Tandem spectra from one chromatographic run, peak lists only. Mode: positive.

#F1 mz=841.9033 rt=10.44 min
strong: 841.915; 840.111; 839.947; 839.582; 838.754; 838.213; 826.745; 706.837; 678.451; 634.777; 569.384; 422.813; 267.178; 255.123; 173.080; 107.967 | weak: 834.314; 789.208; 783.498; 754.482; 527.064; 453.418; 373.228; 360.246; 325.170; 309.281; 295.857; 193.087

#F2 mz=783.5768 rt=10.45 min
strong: 783.571; 781.590; 781.076 | weak: 781.296; 780.991; 780.503; 779.545; 753.017; 726.507; 708.322; 695.213; 691.102; 682.037; 603.190; 590.386; 583.884; 491.058; 421.178; 383.009; 357.980; 343.222; 313.107; 300.165; 285.280; 261.134; 251.125; 174.043; 146.989

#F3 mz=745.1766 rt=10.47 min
strong: 745.177 | weak: 743.561; 743.359; 743.226; 743.188; 742.983; 742.593; 738.827; 725.839; 656.387; 641.440; 609.749; 578.974; 484.278; 349.203; 325.214; 314.702; 267.174; 247.826; 227.807

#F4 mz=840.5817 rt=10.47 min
strong: 840.576; 838.999; 838.598; 838.557; 838.270; 837.085; 837.053; 836.560; 836.379; 803.230; 802.906; 797.013; 796.965; 796.556; 777.555; 760.879; 754.518; 744.852; 472.786; 431.309; 427.305; 409.270; 364.246; 325.239; 244.169; 209.077; 123.042; 99.083

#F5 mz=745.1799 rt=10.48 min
strong: 745.175 | weak: 743.526; 742.532; 739.856; 737.505; 680.286; 648.484; 563.388; 531.973; 505.352; 495.315; 439.280; 389.265; 383.259; 380.248; 325.225; 306.205; 305.869; 273.191; 267.173; 233.169; 217.114; 184.890; 175.136; 157.122; 117.105

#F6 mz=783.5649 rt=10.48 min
strong: 783.565; 781.923; 781.348; 744.856; 270.216 | weak: 780.573; 779.526; 741.515; 738.749; 726.161; 725.824; 710.512; 685.616; 648.094; 620.330; 613.359; 576.602; 495.951; 413.801; 373.000; 346.292; 333.161; 309.201; 294.939; 227.241; 198.086; 123.089; 115.073

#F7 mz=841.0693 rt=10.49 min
strong: 841.070; 837.591; 837.121; 818.837; 817.011; 812.144; 808.556; 793.079; 788.205; 773.541; 755.043; 751.957; 655.455; 531.886; 438.280; 353.221; 309.172; 243.124; 176.134; 175.131; 157.100; 132.982; 115.081

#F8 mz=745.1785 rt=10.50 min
strong: 745.177; 743.531 | weak: 743.201; 742.841; 742.521; 742.363; 739.708; 724.255; 710.728; 691.449; 688.827; 677.449; 661.452; 619.917; 612.419; 529.906; 403.791; 345.153; 322.713; 272.844; 259.064; 244.153; 235.146; 223.097; 206.136; 157.106; 87.044

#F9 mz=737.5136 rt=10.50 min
strong: 735.510; 735.159; 734.798; 734.508; 734.180; 733.576; 733.531; 730.127; 690.456; 688.678; 673.481; 670.375; 642.438; 622.940; 619.396; 612.428; 596.864; 563.360; 473.976; 390.258; 389.240; 319.157; 267.185; 265.200; 235.157; 186.129; 123.039; 117.090

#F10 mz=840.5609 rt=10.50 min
strong: 840.568; 838.575; 838.089; 837.261; 836.598; 811.557; 804.553; 797.522; 796.959; 796.824; 795.869; 774.536; 770.789; 762.084; 761.182; 746.993; 675.405; 663.336; 589.718; 467.309; 447.252; 398.892; 380.238; 374.035; 277.177; 256.163; 233.175; 173.090
